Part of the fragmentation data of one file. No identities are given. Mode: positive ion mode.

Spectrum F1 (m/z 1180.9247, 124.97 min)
1180.9193 = 768, 753.5585 = 151, 752.5563 = 999, 612.5436 = 35, 611.5355 = 102
570.3867 = 46, 502.2950 = 22, 484.2818 = 50, 392.2930 = 257, 362.2766 = 22
361.2736 = 198, 165.0906 = 30

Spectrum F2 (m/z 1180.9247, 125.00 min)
1180.9192 = 815, 753.5581 = 115, 752.5563 = 999, 611.5364 = 88, 570.3896 = 81
484.2840 = 39, 392.2924 = 185, 362.2810 = 32, 361.2719 = 251, 307.2977 = 28
165.0906 = 28, 142.0258 = 23

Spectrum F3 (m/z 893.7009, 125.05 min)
893.6968 = 999, 856.1979 = 9, 765.0540 = 7, 689.7355 = 8, 614.4623 = 8
612.6105 = 5, 604.5324 = 6, 594.5463 = 7, 592.5261 = 6

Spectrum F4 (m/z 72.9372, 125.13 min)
72.9364 = 755, 55.9344 = 999, 45.0335 = 331, 44.9971 = 67, 44.0492 = 41
44.0139 = 32, 42.2108 = 25, 41.0378 = 63

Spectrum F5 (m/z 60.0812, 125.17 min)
60.0811 = 195, 45.0576 = 279, 44.0498 = 999, 43.0185 = 23

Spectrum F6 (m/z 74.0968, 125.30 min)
74.0965 = 280, 46.0657 = 999, 45.0577 = 66, 44.0498 = 350

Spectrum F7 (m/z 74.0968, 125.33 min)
74.0968 = 239, 58.0650 = 22, 46.0654 = 999, 45.0581 = 32, 44.0498 = 279

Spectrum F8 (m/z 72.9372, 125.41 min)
72.9367 = 999, 57.0572 = 57, 56.0589 = 18, 55.9348 = 482, 54.9460 = 61
53.9395 = 57, 46.0638 = 52, 45.0335 = 49, 44.9969 = 11, 44.0503 = 146
43.0535 = 79, 43.0176 = 125, 41.0384 = 109

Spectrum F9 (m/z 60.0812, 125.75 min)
60.0810 = 258, 45.0575 = 313, 44.0498 = 999, 43.0534 = 34, 43.0289 = 31
43.0174 = 71, 42.0333 = 26

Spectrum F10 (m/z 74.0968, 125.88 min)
74.0964 = 238, 58.0650 = 33, 46.0655 = 999, 45.0577 = 40, 44.0499 = 468
42.0347 = 31

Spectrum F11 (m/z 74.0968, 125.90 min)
74.0963 = 192, 46.0656 = 999, 45.0577 = 69, 44.0498 = 187

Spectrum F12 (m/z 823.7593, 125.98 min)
823.7539 = 250, 579.5234 = 61, 578.5203 = 733, 577.5181 = 269, 552.5057 = 99
551.4968 = 119, 550.4902 = 999, 549.4854 = 486, 525.4815 = 32, 524.4753 = 743
523.4702 = 298, 285.2381 = 25, 67.0534 = 32, 46.0646 = 21

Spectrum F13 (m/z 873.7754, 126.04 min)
873.7731 = 999, 856.7451 = 320, 602.5206 = 86, 601.5123 = 99, 600.5065 = 940
599.5021 = 390, 578.5217 = 853, 577.5178 = 446, 576.5061 = 432, 575.5013 = 269
574.4901 = 635, 573.4874 = 299, 262.2246 = 113, 261.2211 = 215

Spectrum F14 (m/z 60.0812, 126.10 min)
60.0812 = 166, 45.0578 = 454, 44.0499 = 999, 43.0295 = 75, 43.0169 = 68

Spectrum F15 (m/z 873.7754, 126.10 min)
873.7736 = 999, 856.7469 = 304, 602.5211 = 83, 601.5132 = 112, 600.5074 = 909
599.5032 = 338, 578.5228 = 872, 577.5184 = 439, 576.5070 = 480, 575.5015 = 261
574.4912 = 617, 573.4879 = 305, 262.2250 = 107, 261.2212 = 220

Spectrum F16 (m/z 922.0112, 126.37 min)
922.0093 = 547, 905.7582 = 381, 649.5182 = 224, 625.5186 = 392, 623.5028 = 252
601.5184 = 999, 575.5024 = 244, 339.2903 = 84, 337.2741 = 83, 313.2566 = 80
287.2364 = 181, 269.2259 = 88, 263.2360 = 43, 203.1795 = 130

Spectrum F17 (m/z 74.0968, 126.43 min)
74.0967 = 162, 46.0657 = 999, 45.0588 = 44, 44.0502 = 246

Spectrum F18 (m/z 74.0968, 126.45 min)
74.0965 = 114, 46.0655 = 999, 45.0583 = 20, 44.0498 = 250

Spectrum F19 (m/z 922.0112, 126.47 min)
922.0098 = 596, 905.7589 = 353, 649.5172 = 175, 625.5180 = 398, 623.5021 = 257
601.5182 = 999, 575.5019 = 226, 339.2886 = 95, 337.2736 = 96, 313.2556 = 91
287.2365 = 247, 269.2263 = 137, 203.1794 = 126, 95.0855 = 41

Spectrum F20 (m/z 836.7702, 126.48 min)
836.7698 = 999, 790.4573 = 30, 706.6534 = 25, 579.5355 = 17, 577.5032 = 55
564.4848 = 25, 563.5082 = 31, 554.5148 = 64, 552.5047 = 19, 551.5034 = 24
547.4592 = 26, 539.4742 = 32, 223.1973 = 24, 184.0734 = 122

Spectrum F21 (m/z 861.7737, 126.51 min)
861.7714 = 765, 844.7429 = 129, 602.5205 = 815, 601.5187 = 273, 590.5195 = 150
589.5154 = 110, 588.5059 = 504, 587.5021 = 211, 576.5050 = 430, 575.5016 = 182
564.5044 = 999, 563.5029 = 547, 562.4888 = 913, 561.4866 = 427

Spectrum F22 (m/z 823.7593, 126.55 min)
823.7568 = 239, 579.5258 = 57, 578.5225 = 578, 577.5187 = 211, 552.5064 = 131
551.4979 = 144, 550.4918 = 999, 549.4878 = 453, 525.4786 = 46, 524.4756 = 672
523.4721 = 363, 95.0853 = 21, 57.0702 = 30

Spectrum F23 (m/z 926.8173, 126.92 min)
926.8126 = 122, 121.0499 = 49, 46.0656 = 999

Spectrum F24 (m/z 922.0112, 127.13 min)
922.0095 = 999, 905.7565 = 97, 625.5167 = 76, 623.5016 = 147, 603.5335 = 215
601.5171 = 214, 599.4991 = 19, 575.5033 = 28, 339.2896 = 45, 287.2358 = 59
285.2205 = 65, 269.2274 = 19, 267.2108 = 30, 203.1778 = 35

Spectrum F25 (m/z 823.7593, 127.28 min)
823.7563 = 267, 606.5520 = 85, 579.5244 = 52, 578.5214 = 418, 577.5180 = 198
552.5049 = 244, 551.4995 = 178, 550.4900 = 999, 549.4868 = 473, 525.4767 = 65
524.4744 = 697, 523.4708 = 370, 522.4579 = 165, 521.4540 = 78

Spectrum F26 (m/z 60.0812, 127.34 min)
60.0810 = 145, 45.0579 = 262, 44.0498 = 999, 43.0286 = 20

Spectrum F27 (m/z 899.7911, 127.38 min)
899.7890 = 623, 883.7626 = 36, 882.7612 = 291, 604.5371 = 22, 603.5253 = 81
602.5223 = 999, 601.5179 = 468, 600.5069 = 539, 599.5028 = 234, 264.2397 = 23
263.2365 = 45, 261.2206 = 21, 95.0854 = 21, 81.0695 = 21

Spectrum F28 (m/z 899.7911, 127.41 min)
899.7892 = 619, 883.7637 = 39, 882.7619 = 295, 604.5367 = 21, 603.5261 = 79
602.5228 = 999, 601.5186 = 457, 600.5070 = 515, 599.5033 = 235, 264.2403 = 22
263.2364 = 43, 261.2216 = 21, 95.0854 = 21, 81.0698 = 22

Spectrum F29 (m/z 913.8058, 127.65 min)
913.7990 = 999, 896.8690 = 67, 895.8633 = 913, 616.5340 = 25, 615.6227 = 102
614.6232 = 64, 599.5092 = 28, 356.1392 = 25, 344.1497 = 25, 265.2729 = 45
264.2664 = 181, 263.2556 = 57, 262.2404 = 23, 178.1224 = 23

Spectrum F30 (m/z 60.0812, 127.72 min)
60.0813 = 287, 45.0576 = 247, 44.0500 = 999, 43.0185 = 70

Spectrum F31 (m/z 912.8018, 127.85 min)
912.7991 = 999, 895.8626 = 176, 894.8619 = 739, 632.6376 = 26, 615.6246 = 40
614.6259 = 157, 601.5177 = 33, 599.5021 = 23, 591.5172 = 22, 264.2693 = 154
95.0843 = 15

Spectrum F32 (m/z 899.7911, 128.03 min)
899.7896 = 693, 883.7637 = 42, 882.7617 = 327, 604.5369 = 62, 603.5277 = 91
602.5229 = 999, 601.5182 = 469, 600.5069 = 615, 599.5033 = 259, 339.2893 = 29
264.2404 = 27, 263.2365 = 52, 261.2213 = 26, 95.0852 = 24

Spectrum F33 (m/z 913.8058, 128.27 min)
913.8033 = 999, 896.8550 = 36, 896.6118 = 23, 895.8633 = 439, 648.0143 = 16
615.6279 = 78, 614.6159 = 19, 600.5071 = 22, 295.1247 = 24, 265.2722 = 34
264.2685 = 93, 167.0302 = 18, 165.1609 = 23, 46.0641 = 23

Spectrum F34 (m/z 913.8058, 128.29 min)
913.8018 = 999, 896.8666 = 82, 895.8636 = 538, 882.7684 = 29, 616.6265 = 32
615.6262 = 47, 613.5080 = 27, 602.5021 = 35, 265.2711 = 39, 259.2035 = 23
172.1202 = 42, 136.1190 = 35, 99.1143 = 36, 46.0661 = 51

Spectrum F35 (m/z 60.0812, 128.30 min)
60.0815 = 171, 45.0577 = 282, 44.0500 = 999

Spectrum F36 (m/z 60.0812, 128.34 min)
60.0811 = 311, 45.0574 = 186, 44.0499 = 999

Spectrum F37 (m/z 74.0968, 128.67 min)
74.0961 = 229, 46.0656 = 999, 45.0573 = 35, 44.0500 = 360

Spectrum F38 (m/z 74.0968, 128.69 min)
74.0965 = 230, 46.0654 = 999, 45.0577 = 29, 44.0500 = 293

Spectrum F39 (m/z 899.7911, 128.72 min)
899.7884 = 819, 883.7631 = 42, 882.7617 = 333, 864.7513 = 56, 604.5374 = 412
603.5333 = 240, 602.5219 = 486, 601.5166 = 291, 600.5067 = 999, 599.5033 = 435
576.5057 = 47, 339.2901 = 38, 262.2250 = 41, 261.2217 = 80

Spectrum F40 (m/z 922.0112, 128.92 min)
922.0089 = 999, 905.7562 = 93, 853.7188 = 37, 649.5172 = 108, 625.5166 = 130
621.4879 = 38, 603.5319 = 131, 601.5177 = 92, 577.5252 = 27, 575.5014 = 614
313.2539 = 104, 285.2218 = 48, 269.2249 = 34, 203.1788 = 27

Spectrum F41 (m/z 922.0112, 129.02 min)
922.0090 = 999, 905.7549 = 69, 853.7210 = 35, 649.5161 = 94, 625.5156 = 98
621.4858 = 53, 603.5335 = 96, 601.5187 = 81, 575.5027 = 508, 337.2745 = 29
313.2566 = 77, 295.2430 = 34, 285.2198 = 30, 203.1788 = 35

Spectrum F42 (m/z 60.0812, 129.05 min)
60.0813 = 198, 45.0575 = 240, 44.0498 = 999, 43.0283 = 26, 43.0188 = 36

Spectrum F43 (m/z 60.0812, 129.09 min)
60.0807 = 196, 45.0578 = 352, 44.0500 = 999, 42.0349 = 62

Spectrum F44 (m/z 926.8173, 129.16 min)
926.8138 = 105, 46.0656 = 999

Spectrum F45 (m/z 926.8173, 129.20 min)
926.8113 = 107, 46.0655 = 999

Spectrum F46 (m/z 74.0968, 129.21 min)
74.0963 = 196, 46.0654 = 999, 45.0580 = 42, 44.0500 = 314

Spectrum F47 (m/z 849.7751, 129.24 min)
849.7728 = 319, 832.7453 = 26, 604.5374 = 232, 603.5339 = 79, 579.5255 = 27
578.5224 = 373, 577.5175 = 195, 576.5068 = 492, 575.5026 = 198, 551.4938 = 68
550.4914 = 999, 549.4879 = 461

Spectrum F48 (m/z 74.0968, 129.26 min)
74.0962 = 232, 46.0654 = 999, 45.0574 = 89, 44.0500 = 390

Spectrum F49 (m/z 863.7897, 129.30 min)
863.7866 = 999, 783.6344 = 25, 728.5504 = 33, 635.5556 = 39, 603.5335 = 24
577.4941 = 27, 576.4857 = 21, 566.5059 = 40, 373.2368 = 23, 340.2814 = 16
233.1739 = 20, 197.0789 = 22, 123.1150 = 41, 97.0991 = 19

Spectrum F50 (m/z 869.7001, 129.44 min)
869.6974 = 999, 851.7164 = 8, 790.6008 = 9, 774.5243 = 18, 696.0915 = 10
696.0078 = 9, 653.7589 = 10, 591.5264 = 8, 589.5243 = 12, 575.5075 = 7
573.4813 = 14, 551.4965 = 7, 220.1736 = 7, 86.0582 = 8

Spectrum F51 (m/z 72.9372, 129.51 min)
72.9371 = 999, 58.1464 = 20, 57.0571 = 109, 56.0219 = 12, 55.9342 = 360
55.0551 = 88, 45.0338 = 266, 44.0498 = 119, 42.0345 = 272, 41.0378 = 11

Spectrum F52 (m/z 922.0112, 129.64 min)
922.0093 = 999, 905.7549 = 60, 854.7216 = 17, 853.7267 = 34, 649.5195 = 82
623.5027 = 56, 577.5168 = 429, 575.4993 = 40, 339.2887 = 14, 313.2695 = 24
311.2372 = 70, 293.2264 = 30, 203.1796 = 14, 133.1007 = 13

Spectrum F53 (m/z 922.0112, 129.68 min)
922.0095 = 999, 905.7551 = 57, 854.7308 = 22, 853.7224 = 32, 649.5196 = 112
623.4995 = 73, 601.5136 = 20, 577.5187 = 509, 575.5028 = 18, 339.2864 = 22
313.2740 = 18, 311.2361 = 58, 293.2271 = 30, 90.0900 = 17

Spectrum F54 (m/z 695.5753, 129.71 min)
695.5729 = 999, 369.3476 = 7, 328.2307 = 14, 327.2295 = 121, 134.1049 = 5

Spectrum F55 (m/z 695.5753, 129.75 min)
695.5723 = 999, 369.3535 = 8, 328.2330 = 14, 327.2293 = 142

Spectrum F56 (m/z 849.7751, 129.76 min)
849.7724 = 375, 832.7448 = 30, 604.5377 = 197, 603.5333 = 75, 579.5259 = 41
578.5219 = 502, 577.5165 = 252, 576.5063 = 639, 575.5027 = 272, 551.4941 = 70
550.4911 = 999, 549.4872 = 508, 265.2523 = 20

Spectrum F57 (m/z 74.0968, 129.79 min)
74.0961 = 194, 46.0653 = 999, 45.0576 = 33, 44.0500 = 360

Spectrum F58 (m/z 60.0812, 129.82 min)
60.0806 = 67, 45.2900 = 25, 45.0583 = 270, 44.0499 = 999, 43.0293 = 30
43.0181 = 50

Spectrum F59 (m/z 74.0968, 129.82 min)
74.0969 = 229, 46.0654 = 999, 45.0578 = 83, 44.0502 = 303

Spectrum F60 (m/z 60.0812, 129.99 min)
60.0815 = 187, 45.0575 = 339, 44.0500 = 999, 43.0184 = 138

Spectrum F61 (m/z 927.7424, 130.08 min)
927.7400 = 999, 697.5715 = 6, 673.5016 = 5, 645.4780 = 8, 599.4994 = 13
351.2298 = 7, 324.9989 = 10, 247.2417 = 6, 109.1016 = 7, 104.1058 = 7
83.0854 = 8, 47.0681 = 10, 46.0654 = 249

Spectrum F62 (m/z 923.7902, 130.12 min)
923.7855 = 835, 906.7607 = 145, 650.5203 = 227, 649.5178 = 108, 624.5037 = 180
623.5045 = 80, 579.5241 = 67, 578.5212 = 999, 577.5179 = 490, 314.2770 = 45
312.2385 = 119, 311.2372 = 155, 294.2291 = 42, 293.2246 = 57

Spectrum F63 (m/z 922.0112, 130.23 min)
922.0085 = 999, 905.7596 = 55, 649.5176 = 131, 623.5027 = 129, 577.5182 = 640
339.2896 = 38, 313.2712 = 22, 311.2365 = 91, 293.2254 = 47, 265.2532 = 29
229.1595 = 16, 213.1639 = 15, 203.1786 = 19, 105.0705 = 16

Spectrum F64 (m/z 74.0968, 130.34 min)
74.0963 = 164, 46.0655 = 999, 45.0575 = 65, 44.0498 = 300

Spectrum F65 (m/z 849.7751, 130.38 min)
849.7714 = 321, 604.5373 = 66, 603.5341 = 21, 578.5214 = 234, 577.5149 = 177
576.5065 = 999, 575.5025 = 404, 553.5082 = 23, 552.5057 = 352, 551.5010 = 182
550.4903 = 345, 549.4866 = 148, 263.2375 = 26

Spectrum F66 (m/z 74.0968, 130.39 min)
74.0964 = 192, 46.0654 = 999, 45.0571 = 71, 44.0500 = 334

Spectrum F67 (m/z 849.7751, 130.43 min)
849.7723 = 326, 604.5374 = 54, 578.5214 = 192, 577.5141 = 157, 576.5068 = 999
575.5029 = 441, 553.5099 = 29, 552.5058 = 421, 551.5025 = 209, 550.4906 = 277
549.4869 = 137, 263.2367 = 42, 81.0696 = 21, 57.0698 = 21

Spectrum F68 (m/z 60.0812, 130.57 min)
60.0805 = 72, 45.0578 = 256, 44.0499 = 999, 43.0183 = 57

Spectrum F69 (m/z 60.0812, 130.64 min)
60.0810 = 88, 45.0578 = 435, 44.0501 = 999, 43.0289 = 42, 43.0181 = 66

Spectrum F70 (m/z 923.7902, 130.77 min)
923.7885 = 785, 906.7622 = 175, 855.7216 = 91, 650.5181 = 201, 649.5189 = 113
624.5050 = 152, 623.5002 = 114, 579.5328 = 95, 578.5212 = 999, 577.5196 = 498
340.2896 = 68, 312.2415 = 103, 311.2376 = 198, 293.2271 = 93

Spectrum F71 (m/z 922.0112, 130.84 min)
922.0093 = 999, 905.7543 = 33, 854.7222 = 31, 853.7204 = 44, 789.9860 = 8
649.5180 = 50, 623.5021 = 62, 577.5180 = 230, 313.2754 = 10, 311.2366 = 37
293.2263 = 11, 265.2526 = 8, 95.0854 = 18, 71.0863 = 10

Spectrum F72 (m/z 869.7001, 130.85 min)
869.6981 = 999, 816.3732 = 6, 809.6127 = 6, 773.2512 = 7, 613.4689 = 6
545.4951 = 8, 454.9573 = 10, 127.0725 = 6, 95.0838 = 10

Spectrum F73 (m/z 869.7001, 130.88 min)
869.6985 = 999, 601.5182 = 10, 573.4845 = 13, 571.4545 = 8, 550.2249 = 12
352.1597 = 20, 250.2540 = 7

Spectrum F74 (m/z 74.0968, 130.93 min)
74.0963 = 177, 46.0657 = 999, 45.0576 = 70, 44.0498 = 373

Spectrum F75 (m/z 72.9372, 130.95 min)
72.9369 = 999, 56.0494 = 113, 55.9346 = 817, 45.0337 = 141, 45.0157 = 66
43.0179 = 153, 42.0338 = 55

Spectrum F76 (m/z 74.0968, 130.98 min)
74.0960 = 204, 46.0654 = 999, 45.0573 = 35, 44.0499 = 332, 42.0340 = 22

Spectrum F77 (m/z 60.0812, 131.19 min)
60.0812 = 150, 45.0576 = 257, 44.0499 = 999, 42.0345 = 28

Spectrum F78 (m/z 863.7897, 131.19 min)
863.7842 = 999, 822.8366 = 35, 601.5248 = 26, 591.5033 = 40, 590.5560 = 47
576.5067 = 22, 575.8958 = 29, 552.4990 = 35, 551.5008 = 66, 547.4605 = 23
151.1463 = 29, 83.0824 = 57, 46.0653 = 789, 45.0454 = 27

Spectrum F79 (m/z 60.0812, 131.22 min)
60.0809 = 104, 45.0578 = 578, 44.0500 = 999, 43.0187 = 39

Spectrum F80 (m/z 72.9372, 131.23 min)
72.9367 = 929, 55.9347 = 999, 46.0649 = 62, 45.0336 = 148, 44.9966 = 26
43.0547 = 52, 41.0396 = 63

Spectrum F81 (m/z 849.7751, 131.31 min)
849.7726 = 308, 604.5359 = 27, 578.5212 = 36, 577.5110 = 83, 576.5071 = 999
575.5032 = 413, 553.5078 = 41, 552.5065 = 563, 551.5030 = 279, 550.4903 = 43
549.4861 = 26, 548.4737 = 32, 264.2399 = 24, 263.2368 = 43

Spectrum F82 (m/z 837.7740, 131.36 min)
837.7711 = 485, 592.5359 = 126, 579.5225 = 97, 578.5192 = 567, 577.5170 = 255
566.5224 = 68, 565.5060 = 82, 564.5051 = 938, 563.5019 = 442, 550.4896 = 125
549.4865 = 107, 539.4874 = 103, 538.4897 = 999, 537.4874 = 575

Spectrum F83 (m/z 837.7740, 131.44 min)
837.7714 = 348, 592.5356 = 135, 579.5240 = 88, 578.5206 = 604, 577.5179 = 241
566.5240 = 113, 565.5133 = 74, 564.5051 = 910, 563.5028 = 391, 550.4904 = 219
549.4867 = 55, 539.4899 = 93, 538.4893 = 999, 537.4868 = 519

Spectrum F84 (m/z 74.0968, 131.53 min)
74.0965 = 180, 46.0656 = 999, 45.0577 = 41, 44.0500 = 421

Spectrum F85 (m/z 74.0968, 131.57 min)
74.0966 = 221, 46.0654 = 999, 45.0575 = 28, 44.0499 = 275

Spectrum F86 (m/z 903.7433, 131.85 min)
903.7390 = 999, 647.4990 = 7, 621.4897 = 7, 599.4973 = 11, 74.0964 = 6
46.0654 = 148

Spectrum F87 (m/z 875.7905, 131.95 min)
875.7880 = 323, 858.7623 = 37, 605.5427 = 45, 604.5371 = 481, 603.5342 = 196
602.5241 = 71, 601.5173 = 29, 578.5192 = 49, 577.5129 = 85, 576.5056 = 999
575.5031 = 452, 237.2200 = 22, 69.0699 = 20, 46.0654 = 246

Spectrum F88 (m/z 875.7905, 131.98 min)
875.7878 = 312, 858.7596 = 49, 605.5432 = 36, 604.5375 = 488, 603.5333 = 240
602.5221 = 66, 601.5142 = 34, 578.5212 = 67, 577.5114 = 113, 576.5067 = 999
575.5032 = 479, 46.0656 = 184

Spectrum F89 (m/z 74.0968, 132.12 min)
74.0965 = 170, 46.0654 = 999, 45.0574 = 38, 44.0498 = 336

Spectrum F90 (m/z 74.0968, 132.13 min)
74.0964 = 135, 46.0655 = 999, 45.0575 = 88, 44.0500 = 293

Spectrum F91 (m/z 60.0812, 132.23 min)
60.0811 = 87, 45.0578 = 476, 44.0501 = 999, 43.0287 = 23

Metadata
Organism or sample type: Homo sapiens
MS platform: 6545 Q-TOF LC/MS
Dose: 10 uL injection
Dataset: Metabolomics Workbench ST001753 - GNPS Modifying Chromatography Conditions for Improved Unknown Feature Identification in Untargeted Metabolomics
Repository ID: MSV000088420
